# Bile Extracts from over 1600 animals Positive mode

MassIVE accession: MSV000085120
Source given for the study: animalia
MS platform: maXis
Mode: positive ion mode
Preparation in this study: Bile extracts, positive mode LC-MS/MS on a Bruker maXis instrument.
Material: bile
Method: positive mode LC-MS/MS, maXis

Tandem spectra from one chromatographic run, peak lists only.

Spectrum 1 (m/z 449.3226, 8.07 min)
m/z	I
123.110	47
126.126	56
127.082	48
135.113	50
145.108	76
148.118	82
157.098	52
162.148	44
163.152	44
167.059	47
177.130	49
185.128	86
187.162	86
191.166	52
197.137	68
214.126	45
229.200	47
247.248	79
288.176	45
344.246	50
391.189	46
393.339	61
394.333	44
411.359	64
429.376	78
447.327	243
449.324	1000

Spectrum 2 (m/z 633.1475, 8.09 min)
m/z	I
167.064	11
199.024	26
223.063	17
224.064	8
225.059	17
226.044	18
227.039	14
264.268	28
285.012	14
286.015	20
287.009	14
299.055	18
300.065	15
301.066	11
302.060	8
355.069	25
356.070	21
357.069	45
358.069	11
359.020	7
360.031	9
361.023	10
362.033	8
371.087	8
375.073	9
630.391	12
631.420	19
633.148	1000

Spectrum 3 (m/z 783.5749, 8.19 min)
m/z	I
184.075	1000
185.076	23
337.105	25
393.296	289
394.304	50
395.306	26
413.262	173
414.267	52

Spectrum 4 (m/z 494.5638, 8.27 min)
m/z	I
123.045	37
175.084	23
181.108	18
184.077	81
192.057	18
193.087	28
209.118	39
210.106	19
235.126	18
242.282	43
270.304	91
271.308	31
298.297	22
327.078	18
365.133	19
404.315	22
420.255	18
455.356	19
456.338	21
491.379	78
492.358	22
492.404	38
494.562	1000

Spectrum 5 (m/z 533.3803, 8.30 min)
m/z	I
116.065	37
184.075	41
249.114	113
250.115	53
250.259	44
281.163	44
313.186	40
324.305	36
473.287	71
474.307	40
490.330	37
531.367	195
531.434	65
533.384	1000

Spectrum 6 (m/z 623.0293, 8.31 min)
m/z	I
125.993	57
264.270	52
265.936	56
287.953	106
329.947	56
331.942	72
349.975	71
351.956	152
353.945	54
393.971	134
395.972	135
413.977	102
415.968	134
455.988	194
457.984	71
475.996	216
476.996	54
477.985	405
478.996	79
540.005	976
541.006	93
558.016	244
559.006	71
619.429	57
620.421	63
621.378	69
621.436	110
623.029	1000

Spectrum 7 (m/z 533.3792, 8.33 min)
m/z	I
153.055	9
173.091	7
200.114	7
223.114	8
225.064	8
249.111	31
250.114	13
251.132	12
253.989	9
255.137	9
262.842	7
284.967	8
354.148	8
363.246	7
363.778	7
375.171	7
390.233	7
495.351	8
530.378	7
531.362	31
533.380	1000

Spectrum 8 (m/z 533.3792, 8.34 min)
m/z	I
219.086	8
249.113	32
250.117	6
531.370	22
531.405	21
533.378	1000

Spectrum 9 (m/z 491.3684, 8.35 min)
m/z	I
123.111	17
149.080	17
149.099	21
197.116	16
207.098	18
209.084	25
209.120	94
227.061	17
233.110	37
242.222	16
242.289	15
251.231	16
270.326	19
297.279	17
357.193	18
443.369	15
445.217	16
447.333	26
450.350	17
451.343	16
473.405	22
488.358	16
489.295	25
489.331	43
489.375	26
491.370	1000

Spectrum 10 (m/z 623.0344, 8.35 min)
m/z	I
125.993	54
269.935	77
287.949	68
289.941	72
292.922	85
309.950	63
311.944	71
329.958	71
331.951	150
351.955	57
353.961	61
373.965	72
393.965	249
395.954	54
413.974	136
415.973	152
455.984	187
457.982	82
475.993	245
477.991	420
540.006	1000
541.005	118
558.017	390
559.017	67
619.414	57
620.418	94
621.443	176
623.032	877

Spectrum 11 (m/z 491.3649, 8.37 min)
m/z	I
95.089	28
97.071	35
99.052	25
101.068	25
109.098	29
137.134	26
185.082	26
191.086	29
191.108	99
193.086	44
207.064	66
207.100	46
208.086	40
209.062	26
209.085	38
209.123	140
233.114	44
265.057	50
270.251	26
270.309	47
297.276	71
298.294	36
349.273	30
451.348	67
472.397	28
489.281	44
489.346	112
491.369	1000

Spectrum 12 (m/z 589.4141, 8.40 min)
m/z	I
95.058	59
137.052	40
175.107	52
195.099	56
205.083	39
205.145	45
219.177	39
233.106	37
235.128	46
249.105	99
277.125	39
277.153	40
303.158	76
307.208	44
331.161	67
333.162	90
336.241	37
433.323	43
491.334	36
519.342	49
551.426	49
570.459	49
572.593	41
587.280	41
587.340	53
587.388	147
587.436	114
589.408	1000

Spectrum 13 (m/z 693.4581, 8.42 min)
m/z	I
123.122	33
171.108	29
197.076	26
209.086	28
211.096	115
212.096	43
225.109	94
227.118	32
357.216	27
357.272	67
358.277	33
365.183	27
437.130	26
437.213	177
438.213	38
483.349	28
491.329	59
492.331	66
504.335	29
505.342	153
506.350	57
519.365	57
520.370	29
689.478	28
690.427	40
690.496	83
691.474	201
693.457	1000

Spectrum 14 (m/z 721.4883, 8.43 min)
m/z	I
184.072	164
189.114	51
193.087	19
193.124	21
209.075	50
211.093	109
225.110	17
227.103	17
227.126	46
245.182	18
337.116	18
435.198	36
437.214	103
438.211	45
511.400	24
519.362	15
531.367	23
533.289	29
533.378	201
534.384	105
701.428	19
717.503	29
718.401	29
718.507	103
719.351	40
719.465	217
719.495	260
721.491	1000

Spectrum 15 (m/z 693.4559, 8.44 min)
m/z	I
189.109	45
197.078	41
209.106	37
210.124	28
211.097	77
213.109	28
225.113	54
321.240	27
337.092	31
357.272	163
358.283	53
415.241	42
435.232	56
437.214	156
438.223	24
483.368	29
491.331	78
492.332	40
497.359	35
503.372	62
505.350	125
506.347	55
519.364	111
520.371	32
690.482	77
691.295	36
691.470	495
693.457	1000

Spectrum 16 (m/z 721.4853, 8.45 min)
m/z	I
143.108	36
184.076	277
209.077	28
211.094	99
227.125	52
263.129	29
282.307	26
408.368	25
433.220	28
434.210	29
435.201	57
435.235	67
437.142	30
437.218	145
438.221	41
511.401	27
531.349	30
533.378	189
533.430	34
534.393	55
667.490	28
700.453	28
717.480	70
718.382	30
718.489	125
719.382	64
719.485	351
721.485	1000

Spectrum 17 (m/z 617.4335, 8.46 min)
m/z	I
188.012	65
269.129	67
333.166	266
334.177	78
335.191	62
409.350	79
411.357	56
455.997	61
475.311	183
477.361	124
477.992	73
478.325	56
478.361	99
517.326	136
524.286	78
539.314	214
540.013	147
540.300	108
541.318	107
558.018	69
567.668	53
571.247	55
571.340	233
572.355	65
614.409	68
615.327	75
615.417	246
617.435	1000

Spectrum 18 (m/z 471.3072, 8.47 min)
m/z	I
95.091	35
131.075	35
133.114	36
147.120	41
149.134	38
161.150	41
229.077	36
231.066	41
337.115	43
356.285	35
468.334	34
469.369	94
471.309	1000

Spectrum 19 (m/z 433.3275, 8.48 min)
m/z	I
107.087	99
121.104	99
133.102	127
147.122	59
159.119	109
174.136	67
175.146	54
286.250	51
395.370	72
414.369	63
430.379	127
430.442	62
431.225	57
431.300	61
431.399	99
433.328	1000

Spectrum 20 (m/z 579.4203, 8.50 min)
m/z	I
121.098	17
175.113	21
184.064	19
195.128	19
197.124	25
207.101	23
209.079	69
211.095	100
212.102	25
220.149	18
245.153	18
263.133	18
264.272	21
265.106	44
265.264	23
267.124	30
271.189	23
295.168	22
369.341	19
443.300	18
517.350	23
561.408	19
576.370	32
576.398	41
577.238	32
577.307	34
577.404	738
579.423	1000

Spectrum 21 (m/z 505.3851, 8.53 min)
m/z	I
95.084	24
123.064	27
144.097	25
167.066	41
175.105	24
201.089	28
213.120	30
219.104	80
219.138	25
219.172	44
223.136	50
247.123	33
256.295	42
366.295	27
379.243	24
463.354	29
487.327	27
502.360	48
503.265	32
503.368	171
505.380	1000

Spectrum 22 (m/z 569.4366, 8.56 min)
m/z	I
111.089	23
117.072	15
119.091	35
125.065	15
135.124	16
138.096	22
174.123	15
179.184	15
239.130	19
255.215	17
264.267	22
270.278	17
282.271	18
283.264	19
284.278	32
311.299	23
312.290	22
313.197	49
315.151	48
316.161	16
317.172	325
395.374	24
413.365	17
566.424	23
566.568	59
567.420	72
567.562	39
569.436	1000

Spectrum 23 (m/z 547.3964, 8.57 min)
m/z	I
161.126	27
177.020	29
189.102	30
191.153	42
205.184	33
209.113	38
235.106	39
265.108	33
265.138	74
265.189	37
266.148	64
295.194	29
297.229	29
297.275	44
405.283	27
460.368	28
461.381	29
477.341	42
489.281	26
533.413	28
544.461	38
545.215	48
545.365	189
545.409	228
547.395	1000

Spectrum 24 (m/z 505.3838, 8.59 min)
m/z	I
107.021	9
107.089	9
121.108	15
134.111	8
153.063	8
157.076	8
197.122	13
209.116	13
219.106	13
233.106	10
249.144	21
383.331	8
417.331	8
463.346	10
465.361	8
466.338	8
467.302	13
467.337	15
470.279	8
502.353	8
503.318	11
503.373	37
505.384	1000

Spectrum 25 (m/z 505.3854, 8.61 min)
m/z	I
105.065	8
161.097	7
179.088	8
185.079	7
192.108	9
209.098	8
216.147	8
217.089	8
219.099	8
221.076	8
231.184	7
249.152	22
342.296	7
438.339	7
463.350	9
465.246	7
465.376	9
467.355	56
468.337	8
503.301	8
503.378	46
505.382	1000

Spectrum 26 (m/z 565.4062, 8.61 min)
m/z	I
119.091	20
125.093	24
128.068	22
151.080	29
157.085	35
159.114	20
166.137	24
201.139	20
225.113	212
226.113	30
259.146	26
265.172	24
270.095	22
281.125	78
282.149	22
282.267	24
289.178	23
294.190	27
305.177	25
306.181	33
311.295	21
341.306	82
342.303	24
411.312	24
561.406	20
562.429	68
563.421	273
565.411	1000

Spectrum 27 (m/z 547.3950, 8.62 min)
m/z	I
175.140	29
184.889	47
210.116	40
234.123	31
249.115	37
261.149	267
262.148	49
263.123	37
265.140	112
292.199	42
363.276	27
428.352	29
478.349	38
479.322	27
479.349	32
480.379	27
485.361	27
505.039	27
517.363	33
544.233	27
544.419	27
544.567	84
545.279	92
545.414	273
547.400	1000

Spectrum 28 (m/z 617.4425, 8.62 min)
m/z	I
125.101	29
137.050	50
155.095	26
167.104	24
187.138	25
209.050	26
211.090	35
265.088	28
281.236	25
315.159	51
317.174	26
331.146	38
333.064	50
333.166	1000
334.173	170
335.172	30
335.209	41
393.353	61
393.975	40
411.358	68
415.941	31
428.380	29
539.997	62
557.978	25
614.427	34
614.469	25
615.419	209
617.441	989

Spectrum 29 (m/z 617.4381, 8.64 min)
m/z	I
101.997	16
137.012	16
137.046	33
259.172	18
315.155	16
331.108	23
331.156	103
331.197	15
332.162	22
333.062	27
333.166	444
334.171	101
335.132	16
335.172	30
335.200	16
337.109	17
363.194	14
367.325	14
409.303	18
411.369	37
477.993	14
479.362	22
540.002	38
558.018	15
601.445	15
615.425	169
615.492	26
617.438	1000

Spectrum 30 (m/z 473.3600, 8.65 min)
m/z	I
161.092	31
191.097	29
274.111	52
279.216	29
325.293	30
330.319	36
404.394	35
449.323	29
470.369	30
471.255	46
471.340	108
473.358	1000

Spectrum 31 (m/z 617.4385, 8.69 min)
m/z	I
119.087	7
135.124	8
137.053	7
249.112	7
265.114	7
315.160	10
316.137	7
331.109	18
331.151	52
332.149	18
333.166	130
334.167	36
335.181	15
361.197	7
393.979	8
411.353	17
412.371	9
477.987	12
540.012	24
558.015	7
573.341	7
614.406	8
614.477	10
614.542	7
615.339	8
615.419	82
615.513	7
617.437	1000

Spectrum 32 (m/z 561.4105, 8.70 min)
m/z	I
111.115	29
177.095	32
184.893	40
195.970	33
202.990	30
209.119	70
224.170	33
243.135	28
247.168	30
249.114	59
250.111	35
275.114	53
275.156	29
277.127	77
279.154	59
303.159	31
378.269	30
405.255	33
441.357	167
442.287	33
463.309	30
505.360	40
559.274	59
559.429	840
561.407	1000

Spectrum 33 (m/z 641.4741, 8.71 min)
m/z	I
105.078	31
181.088	31
184.079	34
195.141	25
209.085	50
211.096	668
212.101	93
219.072	24
233.055	26
233.079	27
264.269	45
283.275	34
311.293	42
313.249	24
359.173	33
359.222	32
361.206	71
388.199	24
389.233	29
411.353	24
427.320	29
427.358	25
471.372	25
638.458	84
638.504	47
639.382	57
639.462	107
641.471	1000

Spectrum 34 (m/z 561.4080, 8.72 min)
m/z	I
95.089	8
109.088	7
137.053	9
193.124	10
219.101	7
249.063	8
249.105	31
275.119	18
275.170	12
279.159	13
305.131	10
369.013	8
441.314	21
441.374	49
442.375	21
443.383	17
448.361	8
453.329	9
459.325	10
473.413	9
499.398	9
517.378	17
518.397	14
559.234	11
559.282	16
559.426	266
559.523	15
561.412	1000

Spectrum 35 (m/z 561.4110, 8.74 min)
m/z	I
184.897	5
195.110	7
211.094	9
219.108	10
249.110	29
251.119	5
267.127	8
275.124	33
275.159	11
276.128	5
277.140	10
441.320	7
441.367	27
442.377	7
559.427	146
559.514	6
561.412	1000

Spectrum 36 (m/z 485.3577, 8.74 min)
m/z	I
201.026	20
201.090	1000
202.093	83
203.090	30
219.106	29
242.126	23
482.396	26
485.362	479

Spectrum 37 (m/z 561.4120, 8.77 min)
m/z	I
215.100	5
249.110	32
275.126	53
276.132	9
441.358	7
559.303	6
559.421	53
561.412	1000

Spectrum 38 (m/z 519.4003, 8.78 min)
m/z	I
145.106	32
148.001	20
151.110	23
172.125	23
173.109	22
177.101	20
177.145	29
186.145	19
191.107	35
207.109	26
209.083	20
209.119	67
233.116	150
234.122	20
235.126	60
238.172	19
239.120	27
249.143	24
270.297	20
270.324	34
298.341	44
325.285	20
387.329	19
486.267	23
487.147	27
516.408	28
517.396	157
519.399	1000

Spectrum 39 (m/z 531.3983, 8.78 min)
m/z	I
105.011	113
150.048	44
178.129	47
191.172	43
223.122	45
233.117	1000
234.112	147
235.129	87
236.118	48
248.136	45
249.109	118
249.141	252
250.156	77
275.145	50
341.242	47
349.281	47
471.291	44
472.336	44
528.338	72
528.553	43
529.290	57
529.356	218
529.393	301
529.564	67
531.397	551

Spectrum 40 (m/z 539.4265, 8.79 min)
m/z	I
167.092	5
167.104	7
200.959	5
209.120	14
241.196	5
255.158	78
256.148	6
256.168	6
256.258	10
274.285	6
283.266	6
284.324	10
298.347	9
311.284	6
497.370	6
536.611	115
537.399	15
537.523	10
537.613	106
539.426	1000

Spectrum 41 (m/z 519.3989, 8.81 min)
m/z	I
95.075	32
163.117	32
191.083	30
195.082	31
197.115	65
209.114	120
233.114	116
234.105	36
234.124	35
235.133	32
264.267	35
270.319	58
298.348	70
325.299	37
326.312	48
357.268	42
460.200	32
516.348	29
517.388	174
519.396	1000

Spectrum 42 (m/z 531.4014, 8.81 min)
m/z	I
105.005	1000
105.988	32
106.007	54
107.001	66
107.081	25
122.999	27
123.016	44
159.016	48
177.028	50
179.070	28
182.049	24
185.191	34
195.035	35
219.105	217
220.103	31
233.115	345
234.119	65
247.133	25
249.151	39
259.128	24
275.155	28
325.313	37
345.216	66
528.546	33
529.379	68
529.412	73
529.503	36
531.394	370

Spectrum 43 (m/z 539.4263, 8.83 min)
m/z	I
105.068	6
148.009	13
149.102	10
187.158	6
197.106	14
209.118	10
213.113	8
255.156	83
256.157	7
256.268	7
284.290	6
284.325	7
285.330	8
337.090	6
395.220	5
399.154	9
471.288	6
471.325	9
536.392	8
536.605	85
537.259	6
537.307	8
537.373	22
537.413	44
537.514	13
537.551	21
537.617	120
539.427	1000

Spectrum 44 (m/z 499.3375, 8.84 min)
m/z	I
190.094	38
201.167	95
233.084	64
243.117	50
429.340	99
496.376	46
496.423	44
496.563	40
497.349	63
497.396	115
499.337	1000

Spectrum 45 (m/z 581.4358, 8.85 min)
m/z	I
165.085	7
167.069	7
209.100	7
264.277	8
267.132	9
281.214	7
297.229	8
301.140	13
301.182	10
411.344	9
423.369	10
436.314	9
543.371	7
578.292	8
578.451	20
578.493	8
579.317	10
579.420	65
579.467	28
579.550	7
581.437	1000

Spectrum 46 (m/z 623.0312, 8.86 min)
m/z	I
245.940	96
269.938	84
289.942	60
290.932	56
311.949	81
329.958	91
333.951	62
351.967	160
353.967	59
393.968	277
395.962	73
413.972	173
415.910	59
415.963	159
455.985	196
475.991	259
477.991	399
478.984	96
495.997	65
540.009	1000
540.995	159
558.018	287
619.431	73
619.493	58
620.454	177
621.404	113
621.475	239
623.033	841

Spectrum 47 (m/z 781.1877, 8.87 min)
m/z	I
184.075	197
185.079	8
223.065	11
224.066	7
225.049	9
226.049	6
285.009	7
299.061	25
300.069	7
301.062	14
337.105	13
355.066	20
356.066	20
357.064	24
358.061	12
359.029	20
360.028	9
361.031	13
372.095	6
373.103	11
375.082	7
430.091	8
431.083	6
777.541	5
779.402	7
779.554	12
781.188	1000

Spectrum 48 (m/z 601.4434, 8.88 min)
m/z	I
315.158	75
317.171	1000
318.174	175
319.181	39
599.432	37
601.442	135

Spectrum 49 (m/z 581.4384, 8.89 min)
m/z	I
147.114	50
150.142	31
252.281	31
287.120	33
297.109	30
299.047	29
299.132	98
315.253	35
327.099	29
329.204	31
411.359	160
565.524	36
578.246	29
578.385	44
578.457	63
579.311	41
579.431	130
579.600	29
581.438	1000

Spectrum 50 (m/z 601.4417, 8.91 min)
m/z	I
315.154	55
316.159	21
317.171	1000
318.175	196
319.185	88
599.419	59
599.474	25
601.440	186

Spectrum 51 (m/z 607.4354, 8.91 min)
m/z	I
107.087	24
133.102	23
157.089	20
175.113	20
179.082	21
183.068	32
184.064	20
197.080	103
198.076	20
200.955	22
211.057	28
259.174	22
275.274	23
292.172	21
307.196	49
309.239	20
318.077	20
319.174	62
320.197	22
337.098	41
385.319	20
433.333	29
537.416	28
603.408	20
604.418	41
604.461	142
605.439	354
607.432	1000
